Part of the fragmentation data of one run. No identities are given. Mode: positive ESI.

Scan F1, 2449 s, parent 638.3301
# M/Z, relative abundance
526.2254, 0.03
577.8864, 0.02
581.3118, 0.16
582.2541, 1.00
582.9001, 0.04
620.2171, 0.04
621.4153, 0.17
630.1467, 0.02

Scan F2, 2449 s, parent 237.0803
# M/Z, relative abundance
116.9667, 0.82
134.9770, 0.11
152.9873, 0.03
195.0336, 1.00
237.0803, 0.07

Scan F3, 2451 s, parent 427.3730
# M/Z, relative abundance
95.0845, 0.02
101.0585, 0.48
111.0426, 1.00
129.0529, 0.63
147.0630, 0.05
165.0884, 0.03
269.2057, 0.06
324.3214, 0.02

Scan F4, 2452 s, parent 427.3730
# M/Z, relative abundance
110.9798, 0.04
128.9402, 0.14
269.1093, 1.00
287.1523, 0.23
409.2738, 0.08
410.3148, 0.04

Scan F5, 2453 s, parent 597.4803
# M/Z, relative abundance
157.0741, 0.02
171.1599, 0.02
201.1571, 0.03
219.1087, 0.06
267.0608, 0.03
311.3167, 0.35
313.1902, 1.00
321.1687, 0.02
331.1679, 0.02
339.0869, 0.02
341.3444, 0.03
357.3192, 0.03
367.2995, 0.02
374.0663, 0.02
433.1060, 0.04
437.1686, 0.02
467.4877, 0.02
493.3060, 0.02
503.4274, 0.02
509.4315, 0.02
513.0955, 0.02
515.0401, 0.03
537.3474, 0.04
553.1356, 0.02
554.1799, 0.02
569.3354, 0.02
579.6126, 0.14
580.7286, 0.06
588.1644, 0.08

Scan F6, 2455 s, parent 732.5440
# M/Z, relative abundance
184.0262, 1.00
468.2220, 0.03
494.3690, 0.02
547.4316, 0.16
591.5593, 0.14
659.1847, 0.03
672.5338, 0.05
673.5542, 0.12
674.4458, 0.03
676.3224, 0.03
700.6278, 0.02
714.5006, 0.10
715.5939, 0.07

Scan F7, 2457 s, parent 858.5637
# M/Z, relative abundance
183.9806, 0.29
207.9426, 0.06
301.2410, 0.06
339.0165, 0.06
470.1979, 0.06
508.4673, 0.21
534.6163, 0.06
544.4449, 0.10
574.5378, 0.05
597.8156, 0.09
598.5884, 0.10
600.0809, 0.06
606.8463, 0.06
617.5780, 0.06
620.7036, 0.05
673.5447, 0.41
685.4980, 0.06
693.5339, 0.08
700.4789, 0.11
704.4775, 0.06
714.7035, 0.07
726.3855, 0.06
738.5455, 0.09
760.3713, 0.07
771.6484, 1.00
773.7084, 0.06
774.3356, 0.07
798.4507, 0.11
799.7048, 0.31
814.4559, 0.10
826.6667, 0.09
830.5643, 0.06
840.6063, 0.33
841.5376, 0.21
847.8153, 0.07
850.0087, 0.16

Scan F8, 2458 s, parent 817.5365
# M/Z, relative abundance
120.9647, 0.23
184.0709, 1.00
185.0752, 0.12
194.9998, 0.09
229.2216, 0.04
259.9651, 0.03
265.7393, 0.04
306.1668, 0.04
313.2703, 0.42
354.8123, 0.04
385.2682, 0.21
407.2514, 0.28
433.2236, 0.13
474.4471, 0.05
505.2251, 0.26
507.2389, 0.06
555.7809, 0.04
561.1941, 0.04
561.2432, 0.04
597.3629, 0.05
674.9081, 0.04
801.6360, 0.04

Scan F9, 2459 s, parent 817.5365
# M/Z, relative abundance
184.0105, 0.09
311.2971, 0.04
313.2205, 0.06
354.2645, 0.03
407.2010, 0.05
431.2373, 0.06
433.2544, 0.47
435.2373, 0.03
475.2675, 0.02
479.3222, 0.03
481.3773, 0.04
505.3367, 1.00
507.2684, 0.15
535.6028, 0.04
571.5927, 0.03
615.3456, 0.03
618.5292, 0.02
631.2426, 0.03
632.9662, 0.07
648.7964, 0.03
659.3879, 0.03
675.5977, 0.04
681.1058, 0.06
688.3954, 0.09
694.6731, 0.05
698.7056, 0.04
729.4299, 0.04
737.2296, 0.02
744.2662, 0.03
757.8859, 0.06
758.7150, 0.10
761.5801, 0.02
772.8802, 0.05
790.3728, 0.05
799.5884, 0.24
802.6515, 0.02

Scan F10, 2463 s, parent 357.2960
# M/Z, relative abundance
93.0615, 0.03
95.0842, 0.05
115.0375, 0.93
124.0481, 0.03
133.0471, 0.06
181.8324, 0.03
227.9219, 0.11
237.9199, 0.06
267.9637, 0.38
268.9910, 0.10
285.0067, 0.10
286.0082, 0.06
287.0032, 0.55
288.0047, 0.05
316.8539, 1.00
326.8490, 0.25
339.0160, 0.04
339.2323, 0.04

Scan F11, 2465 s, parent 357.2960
# M/Z, relative abundance
87.0726, 0.03
113.0960, 0.09
114.9747, 0.30
133.0689, 0.21
227.0914, 0.18
245.1338, 1.00
269.0586, 0.04
270.0621, 0.03
283.2303, 0.02
296.3251, 0.02
297.2328, 0.04
299.2842, 0.03
313.2140, 0.04
321.1738, 0.02
339.1657, 0.24
340.1194, 0.06

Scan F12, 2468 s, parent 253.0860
# M/Z, relative abundance
95.0843, 0.13
97.1001, 0.05
98.9829, 0.07
107.0835, 0.04
108.9251, 0.70
109.0998, 0.12
116.9665, 0.48
121.0993, 0.03
123.0797, 0.04
123.1157, 0.05
125.0619, 0.03
126.9354, 0.16
132.9612, 0.25
137.1289, 0.04
138.9901, 0.04
139.0730, 0.03
147.1149, 0.04
150.9536, 0.15
150.9716, 0.08
165.1270, 0.03
168.9816, 1.00
169.1585, 0.03
192.9994, 0.16
195.0331, 0.33
196.1674, 0.07
197.1156, 0.05
199.7962, 0.03
203.1379, 0.03
207.2061, 0.03
211.0279, 0.09
211.1429, 0.03
217.1934, 0.03
229.9200, 0.41
235.1422, 0.04
235.1630, 0.06
239.9165, 0.11

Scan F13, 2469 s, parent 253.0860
# M/Z, relative abundance
59.0609, 0.30
123.0698, 0.05
147.1420, 0.03
169.0845, 0.08
174.9731, 0.03
177.0134, 0.03
179.2035, 0.06
192.9758, 0.47
194.9935, 1.00
197.1280, 0.10
207.1825, 0.13
210.9506, 0.95
217.1972, 0.13
225.2152, 0.05
235.0951, 1.00
236.0298, 0.06

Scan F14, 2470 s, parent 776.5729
# M/Z, relative abundance
184.0213, 0.83
185.0898, 0.03
355.1249, 0.03
442.1741, 0.03
478.1747, 0.03
493.9178, 0.02
521.4009, 0.02
530.0577, 0.02
535.6028, 0.03
591.6407, 0.17
652.8104, 0.02
678.7843, 0.09
688.7019, 0.04
689.5850, 0.04
694.6492, 0.03
716.4701, 0.04
717.6036, 0.07
733.4799, 0.14
740.5559, 0.04
742.2006, 0.02
744.2130, 0.02
758.6486, 1.00
759.6245, 0.07

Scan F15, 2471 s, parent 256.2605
# M/Z, relative abundance
97.0902, 0.08
114.0923, 0.02
145.0208, 0.03
165.0381, 0.08
182.1646, 0.08
186.1918, 0.06
196.1160, 0.06
197.1389, 0.20
200.1104, 0.07
203.2167, 0.03
211.2442, 0.02
211.8843, 0.06
213.1966, 0.42
214.1037, 0.08
214.8158, 0.03
220.2489, 0.35
221.1288, 0.06
228.2019, 0.10
237.1984, 0.08
238.2463, 1.00
239.1393, 0.58

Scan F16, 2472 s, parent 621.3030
# M/Z, relative abundance
117.0085, 0.01
121.0997, 0.01
147.1150, 0.03
159.0785, 0.04
175.0135, 0.01
189.1610, 0.01
193.0385, 0.02
197.1296, 0.01
205.0380, 0.01
213.1613, 0.03
215.1401, 0.10
223.0488, 0.11
231.0758, 0.01
239.0440, 0.01
241.0602, 0.01
241.1923, 0.02
243.1715, 0.04
244.9942, 0.02
271.2021, 0.19
279.1108, 0.18
281.1254, 0.01
295.1059, 0.02
297.1204, 0.02
321.0253, 0.02
335.1729, 0.12
351.1655, 0.01
377.0870, 0.05
397.0556, 0.02
433.1487, 0.26
453.1169, 0.13
509.1783, 0.29
565.2405, 0.04
621.3019, 1.00

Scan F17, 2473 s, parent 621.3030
# M/Z, relative abundance
215.1755, 0.04
241.1327, 0.09
271.1879, 0.13
279.1123, 0.06
335.1305, 0.17
377.1490, 0.02
433.2501, 0.14
453.0829, 0.04
509.1970, 0.41
565.2023, 1.00
621.2947, 0.42

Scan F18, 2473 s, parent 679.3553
# M/Z, relative abundance
133.0833, 0.06
184.0708, 1.00
185.0743, 0.25
186.0748, 0.12
189.1063, 0.03
190.0165, 0.03
236.1504, 0.03
284.3263, 0.03
397.0275, 0.03
486.6676, 0.03
639.0859, 0.04
668.6790, 0.03

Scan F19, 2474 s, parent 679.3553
# M/Z, relative abundance
184.0690, 0.39
185.0243, 0.17
231.0502, 0.03
276.2331, 0.06
279.1750, 0.04
294.3228, 0.04
305.3403, 0.05
380.3476, 0.04
423.2949, 0.03
465.1208, 0.03
497.4469, 0.07
524.7658, 0.04
531.6013, 0.04
533.4490, 0.04
537.5275, 0.03
555.2785, 0.04
559.3391, 0.05
561.3812, 0.10
567.4081, 0.06
578.8903, 0.04
592.2615, 0.08
593.6779, 0.12
598.0468, 0.05
599.2460, 0.03
617.2536, 0.03
619.6584, 0.05
620.7062, 0.07
633.4139, 0.06
634.5959, 0.06
642.9646, 0.07
658.0024, 0.09
661.4081, 1.00
662.3937, 0.67
662.9983, 0.06
664.8881, 0.07
669.8652, 0.05

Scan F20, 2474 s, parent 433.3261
# M/Z, relative abundance
98.9831, 1.00
208.9505, 0.21
210.9472, 0.27
212.9439, 0.03
320.9158, 0.04
322.9117, 0.03

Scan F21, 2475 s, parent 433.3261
# M/Z, relative abundance
127.0482, 0.02
141.1537, 0.02
208.8658, 0.06
210.9276, 0.09
275.1185, 0.02
289.1387, 0.02
293.1724, 0.04
307.1578, 0.02
319.0005, 0.11
320.9193, 1.00
322.2350, 0.05
322.8880, 0.67
323.9470, 0.03
377.1613, 0.04
415.3761, 0.04
416.3045, 0.02

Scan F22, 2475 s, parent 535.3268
# M/Z, relative abundance
367.1413, 0.14
423.2030, 1.00
479.2642, 0.19

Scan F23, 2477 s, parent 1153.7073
# M/Z, relative abundance
305.8023, 0.36
696.6281, 0.15
720.6998, 0.29
778.6505, 0.24
847.5708, 0.23
853.4102, 0.29
981.1638, 0.50
983.9028, 0.31
1066.7306, 0.17
1068.3060, 0.87
1090.1769, 1.00
1109.7751, 0.19
1111.8232, 0.25
1115.6543, 0.23
1125.6167, 0.30

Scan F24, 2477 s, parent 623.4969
# M/Z, relative abundance
91.0532, 0.05
93.0689, 0.03
95.0846, 0.10
105.0688, 0.05
109.1003, 0.05
117.0683, 0.03
119.0844, 0.06
121.0997, 0.07
123.1150, 0.04
131.0845, 0.04
133.0996, 0.05
135.1148, 0.03
147.1158, 0.03
161.1306, 0.03
184.0708, 1.00
185.0745, 0.16
203.1770, 0.07
216.1440, 0.03
271.2006, 0.05
272.2050, 0.07
273.2078, 0.06
279.1096, 0.04
280.1143, 0.04
281.1157, 0.03
335.1722, 0.04
336.1761, 0.10
337.1807, 0.05
337.2695, 0.21
339.2844, 0.08
434.1517, 0.06
435.1555, 0.06
455.1230, 0.04
510.1819, 0.11
511.1839, 0.18
567.2488, 0.05
623.4951, 0.49

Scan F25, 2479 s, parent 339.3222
# M/Z, relative abundance
95.0844, 1.00
97.1000, 0.58
109.0999, 0.76
111.1155, 0.36
113.1308, 0.02
121.0997, 0.05
123.1153, 0.47
125.0945, 0.02
125.1308, 0.08
135.1153, 0.05
137.1307, 0.25
139.1099, 0.04
149.1307, 0.04
151.1460, 0.09
153.1262, 0.02
163.1457, 0.03
165.1613, 0.06
177.1619, 0.03
179.1765, 0.04
193.1928, 0.03
247.2384, 0.04
249.2539, 0.13
265.2481, 0.03
267.2647, 0.49
304.3044, 0.04
322.3134, 0.02

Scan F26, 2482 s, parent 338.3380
# M/Z, relative abundance
111.1229, 0.02
156.2028, 0.02
167.1988, 0.03
184.1551, 0.03
198.1022, 0.04
205.2212, 0.02
219.1140, 0.03
226.2393, 0.02
240.2585, 0.08
251.2587, 0.02
254.2359, 0.07
268.3116, 0.05
282.2754, 0.07
292.3253, 0.02
320.3165, 0.07
321.3075, 1.00
338.3357, 0.21

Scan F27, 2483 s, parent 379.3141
# M/Z, relative abundance
156.1598, 0.03
165.1676, 0.04
177.1150, 0.02
182.2197, 0.02
193.0384, 0.06
209.0834, 0.03
217.2739, 0.04
230.1366, 0.02
234.2224, 0.03
239.0145, 0.04
247.8352, 0.03
259.1991, 0.03
263.8692, 0.02
267.1430, 0.06
273.0589, 0.03
277.1067, 0.07
283.1425, 0.05
291.2540, 0.04
295.2078, 0.05
295.8376, 0.05
307.3366, 0.05
319.2323, 0.19
321.2157, 0.05
329.2437, 0.02
331.3585, 0.03
336.2557, 0.10
337.0262, 0.05
338.2306, 0.03
344.1979, 0.04
361.2598, 1.00
362.2236, 0.47
370.7681, 0.07

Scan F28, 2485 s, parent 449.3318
# M/Z, relative abundance
105.0271, 0.04
132.9985, 0.04
154.9467, 0.07
164.9114, 0.05
217.1497, 0.07
243.1205, 0.10
244.8051, 0.06
289.2632, 0.04
291.3421, 0.05
295.2039, 0.04
309.1343, 0.05
311.3738, 0.04
327.7943, 0.04
337.2520, 0.05
352.1560, 0.04
358.6936, 0.05
372.2617, 0.06
375.2409, 0.08
377.2668, 0.04
389.2459, 0.20
391.2656, 0.10
393.0982, 0.72
393.9963, 0.07
403.3433, 0.10
404.2971, 0.06
406.7935, 0.04
413.2654, 0.10
417.2671, 0.06
419.0358, 0.21
421.3167, 0.07
431.3299, 1.00
432.2195, 0.28
440.8239, 0.10
444.0497, 0.13
447.2861, 0.04
449.3353, 0.99

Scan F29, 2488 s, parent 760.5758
# M/Z, relative abundance
184.0249, 1.00
184.8945, 0.02
283.1182, 0.02
496.4756, 0.06
504.2839, 0.02
505.1299, 0.02
522.4085, 0.05
547.3356, 0.03
575.5661, 0.07
601.5723, 0.03
619.5444, 0.15
742.6162, 0.32
743.5905, 0.05

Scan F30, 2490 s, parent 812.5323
# M/Z, relative abundance
184.0222, 0.21
207.9412, 0.74
322.1168, 0.03
356.3162, 0.03
428.3891, 0.03
454.3957, 0.09
472.2134, 0.05
558.4653, 0.03
593.4659, 0.08
605.5863, 0.96
624.6699, 0.03
627.6622, 0.54
629.7173, 0.07
634.6113, 0.06
644.5205, 0.04
645.6061, 0.04
646.7717, 0.06
652.5858, 0.08
671.5201, 0.08
680.4354, 0.03
709.0015, 0.05
714.5125, 0.60
715.2701, 0.03
725.5336, 1.00
738.4799, 0.07
749.8220, 0.04
753.6439, 0.19
754.7611, 0.10
756.5033, 0.20
765.1868, 0.03
768.4386, 0.07
769.6329, 0.03
776.5964, 0.11
784.5201, 0.03
794.5864, 0.25
798.5448, 0.03

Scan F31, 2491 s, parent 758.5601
# M/Z, relative abundance
184.0061, 0.34
281.0820, 0.13
340.9558, 0.03
355.0803, 0.02
429.1162, 0.05
503.1928, 0.07
504.0484, 0.03
573.5616, 0.02
617.6215, 0.04
673.6101, 0.04
699.6001, 0.09
723.3683, 0.02
740.5945, 1.00
741.5870, 0.05

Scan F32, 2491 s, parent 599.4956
# M/Z, relative abundance
91.0532, 0.18
93.0687, 0.34
95.0844, 1.00
97.0635, 0.05
97.1001, 0.17
105.0687, 0.10
107.0841, 0.31
109.0999, 0.64
111.0789, 0.04
111.1156, 0.06
119.0842, 0.18
121.0996, 0.47
123.1153, 0.38
133.0836, 0.04
133.0995, 0.23
135.1150, 0.40
137.1307, 0.18
145.0992, 0.04
147.1149, 0.18
149.1303, 0.21
151.1461, 0.07
153.1252, 0.05
161.1308, 0.18
163.1460, 0.10
164.9190, 0.04
175.1456, 0.12
189.1599, 0.06
245.2244, 0.11
263.2332, 0.28
305.3647, 0.04
314.0781, 0.04
345.3513, 0.04
347.3957, 0.03
384.8441, 0.03
528.2472, 0.04
599.4942, 0.87

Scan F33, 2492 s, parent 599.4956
# M/Z, relative abundance
140.0468, 0.07
175.1117, 0.14
177.1680, 0.10
191.0292, 0.07
204.9364, 0.11
209.0421, 0.09
245.1810, 0.13
249.2810, 0.07
261.3134, 0.17
263.1649, 0.54
273.2299, 0.08
275.2618, 0.09
317.2143, 0.18
319.2477, 0.92
337.3998, 0.10
345.3161, 0.13
353.4123, 0.11
357.2683, 0.06
367.3318, 0.11
404.1075, 0.07
440.2690, 0.09
513.9628, 0.17
514.7531, 0.08
522.6541, 0.11
524.3986, 0.07
525.4047, 0.39
539.3028, 0.17
541.2594, 0.16
543.6699, 0.13
553.4706, 0.10
555.4404, 0.09
563.5378, 0.07
579.1274, 0.22
581.4504, 1.00
582.3454, 0.41
590.8679, 0.20

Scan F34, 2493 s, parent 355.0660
# M/Z, relative abundance
103.0672, 0.31
104.0812, 0.04
112.0940, 0.03
113.0647, 0.11
127.1433, 0.02
131.0020, 0.03
165.0963, 0.03
169.0786, 0.03
175.1737, 0.16
176.1168, 0.07
187.1016, 0.03
199.1983, 0.04
204.1998, 0.02
223.1588, 0.04
241.2381, 0.03
243.1018, 0.05
247.0064, 0.03
255.1550, 0.10
267.0050, 1.00
267.9196, 0.05
269.0454, 0.09
270.0623, 0.06
281.0817, 0.12
284.9718, 0.09
291.7212, 0.03
295.3115, 0.10
296.1758, 0.03
299.2066, 0.16
310.0986, 0.07
311.0984, 0.09
314.0006, 0.03
319.3296, 0.04
320.1489, 0.03
337.2374, 0.50
338.2638, 0.20
339.1405, 0.07

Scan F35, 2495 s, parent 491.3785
# M/Z, relative abundance
116.0614, 0.06
184.0998, 0.09
316.2424, 0.06
323.0075, 0.10
330.1279, 0.08
340.0085, 0.08
361.2211, 0.12
367.1669, 0.11
379.2697, 0.07
382.9799, 0.07
386.4478, 0.07
387.2552, 0.08
391.1909, 0.07
391.9080, 0.11
403.4471, 0.10
407.1978, 0.08
415.3157, 0.11
420.7120, 0.06
427.8609, 0.09
429.2445, 0.07
431.0541, 0.33
433.4481, 0.23
437.6546, 0.06
441.2641, 0.10
445.3991, 0.06
447.9268, 0.07
449.1614, 0.07
456.1250, 0.17
457.3578, 0.07
459.5222, 0.08
461.0592, 0.10
469.3906, 0.13
472.8109, 0.36
473.5114, 1.00
474.4844, 0.16
482.6674, 0.27

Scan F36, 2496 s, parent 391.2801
# M/Z, relative abundance
71.0634, 0.07
113.1147, 0.26
148.9386, 0.88
166.9284, 0.19
251.0747, 0.03
261.0325, 0.24
279.0770, 1.00
373.2238, 0.04

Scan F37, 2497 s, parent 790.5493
# M/Z, relative abundance
184.0367, 0.21
204.0071, 0.04
262.0075, 0.03
435.2808, 0.22
441.0334, 0.02
463.3103, 0.46
473.4871, 0.05
480.9509, 0.06
486.2758, 0.05
509.8804, 0.05
511.4944, 0.05
522.2826, 0.02
587.4256, 0.02
591.6521, 0.10
605.5392, 1.00
607.5046, 0.07
609.5805, 0.05
619.3650, 0.03
622.5322, 0.03
646.6063, 0.03
649.5775, 0.14
692.3315, 0.07
700.2130, 0.04
705.3048, 0.04
713.6621, 0.02
731.4894, 0.30
747.6359, 0.06
748.4563, 0.02
754.6371, 0.04
768.5157, 0.08
772.5288, 0.54
773.1340, 0.04
773.7368, 0.16

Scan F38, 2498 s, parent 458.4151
# M/Z, relative abundance
156.1362, 0.08
174.1466, 0.35
325.3061, 1.00
440.4042, 0.04
458.4145, 0.65

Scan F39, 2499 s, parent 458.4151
# M/Z, relative abundance
174.0683, 0.10
325.2853, 1.00
326.1643, 0.04
440.4284, 0.07
441.3902, 0.05

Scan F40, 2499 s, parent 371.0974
# M/Z, relative abundance
111.0428, 0.02
116.9667, 0.14
118.9821, 0.02
129.0530, 0.03
159.0130, 0.02
195.0336, 1.00
266.9958, 0.03
268.9464, 0.08
285.0064, 0.14
310.9930, 0.09
329.0036, 0.11
353.0400, 0.04
355.0656, 0.18

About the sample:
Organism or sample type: Homo sapiens
Mass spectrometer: LTQ Orbitrap Velos
This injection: strain: Calu-3; extract: MPLEx chloroform/methanol, organic phase (lipids); treatment: mock infection; time: 7 h; material: cultured lung cells, lipid extract; method: lipidomics LC-MS/MS, positive mode, C18 column, LTQ Orbitrap Velos
Study: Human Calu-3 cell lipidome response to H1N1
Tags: omics, lipidomics, H7N9
